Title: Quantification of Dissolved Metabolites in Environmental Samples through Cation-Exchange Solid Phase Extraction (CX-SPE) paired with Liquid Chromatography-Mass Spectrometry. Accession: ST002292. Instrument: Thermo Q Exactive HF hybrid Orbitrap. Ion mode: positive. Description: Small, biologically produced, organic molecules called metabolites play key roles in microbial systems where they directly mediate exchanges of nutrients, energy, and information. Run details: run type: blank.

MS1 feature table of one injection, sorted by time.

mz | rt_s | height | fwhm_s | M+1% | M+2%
299.160 | 255 | 2.0e4 | 6 | - | -
235.913 | 255 | 2.0e4 | 12 | - | -
258.243 | 255 | 1.9e4 | 7 | - | -
257.152 | 256 | 7.7e4 | 8 | - | -
282.030 | 256 | 6.5e4 | 454 | - | -
146.081 | 256 | 6.0e4 | 30 | - | -
246.243 | 256 | 4.6e4 | 251 | - | -
474.144 | 256 | 3.1e4 | 32 | - | -
314.179 | 256 | 2.6e4 | 38 | - | -
164.054 | 256 | 2.6e4 | 12 | - | -
105.074 | 256 | 2.5e4 | 88 | - | -
256.264 | 256 | 2.3e4 | 116 | - | -
245.113 | 256 | 2.2e4 | 23 | - | -
252.138 | 256 | 2.1e4 | 21 | - | -
61.062 | 256 | 1.9e4 | 14 | - | -
210.185 | 256 | 1.7e4 | 25 | - | -
152.118 | 256 | 1.7e4 | 10 | - | -
213.094 | 257 | 1.2e5 | 20 | - | -
98.084 | 257 | 6.9e4 | 24 | - | -
198.185 | 257 | 3.1e4 | 276 | - | -
423.120 | 257 | 3.0e4 | 24 | - | -
268.154 | 257 | 2.5e4 | 39 | - | -
663.453 | 257 | 2.3e4 | 23 | - | -
218.211 | 257 | 2.0e4 | 37 | - | -
536.165 | 257 | 1.8e4 | 8 | - | -
695.145 | 258 | 2.1e4 | 9 | - | -
225.123 | 258 | 1.7e4 | 14 | - | -
173.140 | 259 | 2.9e4 | 23 | - | -
550.709 | 259 | 2.4e4 | 36 | - | -
167.118 | 259 | 1.8e4 | 34 | - | -
158.118 | 259 | 1.7e4 | 21 | - | -
280.170 | 259 | 1.7e4 | 7 | - | -
105.045 | 260 | 1.2e5 | 6 | - | -
445.667 | 260 | 2.9e4 | 40 | - | -
151.033 | 260 | 2.2e4 | 8 | - | -
96.058 | 260 | 2.2e4 | 16 | - | -
177.113 | 260 | 2.0e4 | 15 | - | -
434.039 | 260 | 2.0e4 | 15 | - | -
416.021 | 260 | 1.9e4 | 10 | - | -
192.065 | 260 | 1.6e4 | 8 | - | -
354.337 | 260 | 2.1e4 | 25 | - | -
246.134 | 260 | 2.1e4 | 25 | - | -
215.103 | 260 | 2.0e4 | 10 | - | -
308.197 | 260 | 1.7e4 | 22 | - | -
392.191 | 260 | 1.7e4 | 8 | - | -
122.024 | 261 | 4.5e4 | 19 | - | -
189.020 | 261 | 2.0e4 | 9 | - | -
126.055 | 261 | 1.9e4 | 21 | - | -
67.030 | 261 | 1.7e4 | 7 | - | -
312.276 | 262 | 5.3e4 | 171 | - | -
366.211 | 262 | 2.7e4 | 20 | - | -
145.040 | 262 | 2.2e4 | 6 | - | -
412.992 | 262 | 1.9e4 | 10 | - | -
398.265 | 262 | 1.8e4 | 8 | - | -
335.978 | 262 | 1.8e4 | 19 | - | -
105.045 | 263 | 1.1e5 | 6 | - | -
405.199 | 263 | 9.3e4 | 157 | 25 | -
140.034 | 263 | 3.8e4 | 17 | - | -
182.118 | 263 | 2.4e4 | 52 | - | -
316.176 | 263 | 2.1e4 | 9 | - | -
304.176 | 263 | 1.8e4 | 17 | - | -
397.398 | 263 | 1.8e4 | 10 | - | -
416.215 | 263 | 1.7e4 | 8 | - | -
150.055 | 263 | 1.6e4 | 11 | - | -
461.139 | 264 | 2.4e4 | 30 | - | -
155.082 | 264 | 2.2e4 | 43 | - | -
281.150 | 264 | 2.1e4 | 15 | - | -
452.322 | 264 | 2.0e4 | 13 | - | -
143.118 | 264 | 2.0e4 | 39 | - | -
226.211 | 264 | 1.9e4 | 21 | - | -
251.223 | 264 | 1.7e4 | 10 | - | -
107.050 | 265 | 3.2e4 | 82 | - | -
436.342 | 265 | 2.4e4 | 32 | - | -
85.040 | 265 | 1.8e4 | 14 | - | -
237.077 | 265 | 1.5e4 | 10 | - | -
245.079 | 266 | 2.5e4 | 19 | - | -
240.142 | 266 | 2.0e4 | 19 | - | -
137.082 | 266 | 1.9e4 | 9 | - | -
234.185 | 266 | 1.9e4 | 37 | - | -
370.234 | 266 | 1.8e4 | 17 | - | -
126.077 | 267 | 3.1e4 | 8 | - | -
162.066 | 268 | 5.7e4 | 46 | - | -
245.095 | 268 | 2.0e4 | 14 | - | -
422.203 | 268 | 2.0e4 | 11 | - | -
261.121 | 268 | 1.8e4 | 7 | - | -
358.162 | 269 | 2.7e4 | 41 | - | -
82.049 | 269 | 1.8e4 | 8 | - | -
211.107 | 269 | 1.6e4 | 8 | - | -
105.045 | 270 | 1.1e5 | 5 | - | -
188.071 | 270 | 4.8e4 | 29 | - | -
102.067 | 270 | 3.2e4 | 95 | - | -
355.102 | 270 | 2.4e4 | 38 | - | -
369.101 | 270 | 2.1e4 | 8 | - | -
113.084 | 270 | 1.6e4 | 9 | - | -
188.128 | 270 | 1.6e4 | 8 | - | -
213.094 | 271 | 1.0e5 | 8 | - | -
140.959 | 271 | 2.2e4 | 23 | - | -
344.228 | 271 | 1.6e4 | 8 | - | -
229.072 | 271 | 1.6e4 | 8 | - | -
151.032 | 272 | 2.0e4 | 14 | - | -
401.207 | 272 | 1.7e4 | 13 | - | -
138.969 | 273 | 2.3e4 | 5 | - | -
430.020 | 273 | 2.0e4 | 12 | - | -
536.165 | 273 | 1.9e4 | 19 | - | -
211.293 | 273 | 1.9e4 | 13 | - | -
283.165 | 273 | 1.7e4 | 7 | - | -
385.197 | 273 | 1.6e4 | 12 | - | -
213.077 | 274 | 2.6e4 | 12 | - | -
506.206 | 274 | 2.1e4 | 71 | - | -
181.109 | 274 | 1.7e4 | 9 | - | -
96.056 | 275 | 7.9e4 | 16 | - | -
106.066 | 275 | 3.3e4 | 16 | - | -
70.041 | 275 | 3.1e4 | 13 | - | -
152.071 | 275 | 2.5e4 | 24 | - | -
148.112 | 275 | 2.5e4 | 52 | - | -
381.109 | 275 | 2.4e4 | 46 | - | -
506.039 | 275 | 2.3e4 | 62 | - | -
108.056 | 275 | 2.3e4 | 23 | - | -
153.066 | 275 | 2.2e4 | 27 | - | -
179.064 | 275 | 2.1e4 | 40 | - | -
217.089 | 275 | 2.0e4 | 7 | - | -
180.113 | 275 | 1.9e4 | 9 | - | -
141.102 | 275 | 1.7e4 | 14 | - | -
144.081 | 276 | 3.7e4 | 14 | - | -
126.077 | 276 | 3.6e4 | 22 | - | -
134.097 | 276 | 2.7e4 | 15 | - | -
151.091 | 276 | 2.6e4 | 16 | - | -
383.134 | 276 | 2.5e4 | 14 | - | -
237.077 | 276 | 2.1e4 | 12 | - | -
96.058 | 276 | 2.0e4 | 10 | - | -
410.374 | 276 | 1.7e4 | 22 | - | -
294.134 | 276 | 1.7e4 | 15 | - | -
354.051 | 276 | 1.5e4 | 9 | - | -
220.169 | 276 | 2.3e4 | 14 | - | -
131.082 | 276 | 1.7e4 | 8 | - | -
135.055 | 277 | 1.1e5 | 15 | - | -
169.097 | 277 | 2.7e4 | 111 | - | -
105.034 | 277 | 1.9e4 | 21 | - | -
136.971 | 278 | 1.9e4 | 10 | - | -
366.211 | 279 | 2.6e4 | 25 | - | -
226.053 | 279 | 2.5e4 | 179 | - | -
261.121 | 279 | 1.9e4 | 14 | - | -
242.284 | 279 | 1.8e4 | 9 | - | -
310.045 | 280 | 9.6e4 | 308 | - | -
302.305 | 280 | 4.0e4 | 247 | - | -
179.118 | 280 | 3.2e4 | 123 | - | -
383.153 | 280 | 3.0e4 | 31 | - | -
187.050 | 280 | 2.7e4 | 23 | - | -
217.107 | 280 | 2.3e4 | 55 | - | -
108.081 | 280 | 2.0e4 | 38 | - | -
255.207 | 280 | 1.6e4 | 11 | - | -
186.066 | 281 | 1.1e5 | 35 | - | -
187.061 | 281 | 6.2e4 | 32 | - | -
159.067 | 281 | 3.2e4 | 18 | - | -
140.071 | 281 | 2.2e4 | 30 | - | -
399.347 | 281 | 2.2e4 | 120 | - | -
245.079 | 281 | 2.2e4 | 16 | - | -
82.053 | 281 | 2.1e4 | 10 | - | -
161.096 | 281 | 1.8e4 | 12 | - | -
717.127 | 281 | 1.7e4 | 16 | - | -
147.092 | 281 | 1.6e4 | 8 | - | -
224.092 | 281 | 1.5e4 | 14 | - | -
86.097 | 282 | 2.2e4 | 29 | - | -
154.086 | 282 | 1.9e4 | 21 | - | -
202.108 | 282 | 1.8e4 | 15 | - | -
163.123 | 282 | 1.8e4 | 18 | - | -
304.176 | 282 | 1.7e4 | 8 | - | -
117.066 | 283 | 6.4e4 | 17 | - | -
173.071 | 283 | 1.8e4 | 23 | - | -
164.107 | 284 | 2.3e4 | 28 | - | -
663.453 | 284 | 2.2e4 | 78 | - | -
430.019 | 284 | 2.0e4 | 23 | - | -
279.159 | 285 | 2.9e4 | 120 | - | -
178.108 | 285 | 1.7e4 | 7 | - | -
590.064 | 286 | 3.6e4 | 11 | - | -
164.045 | 286 | 2.5e4 | 27 | - | -
104.107 | 286 | 1.9e4 | 18 | - | -
385.197 | 286 | 1.9e4 | 7 | - | -
216.124 | 286 | 1.8e4 | 9 | - | -
95.050 | 287 | 1.9e4 | 25 | - | -
88.022 | 287 | 1.9e4 | 15 | - | -
140.045 | 288 | 2.3e4 | 7 | - | -
165.139 | 288 | 1.7e4 | 15 | - | -
105.034 | 288 | 1.6e4 | 7 | - | -
345.181 | 289 | 2.9e4 | 157 | - | -
220.133 | 289 | 2.7e4 | 239 | - | -
198.112 | 289 | 2.3e4 | 72 | - | -
245.096 | 289 | 1.9e4 | 21 | - | -
94.053 | 289 | 1.8e4 | 7 | - | -
251.223 | 289 | 1.7e4 | 20 | - | -
722.510 | 290 | 3.7e4 | 166 | - | -
211.294 | 290 | 2.6e4 | 37 | - | -
153.077 | 290 | 2.2e4 | 52 | - | -
410.183 | 290 | 1.9e4 | 13 | - | -
354.337 | 290 | 1.9e4 | 11 | - | -
493.327 | 290 | 1.8e4 | 5 | - | -
289.249 | 290 | 1.7e4 | 11 | - | -
398.994 | 290 | 1.6e4 | 7 | - | -
182.118 | 290 | 1.5e4 | 9 | - | -
111.081 | 291 | 1.8e4 | 8 | - | -
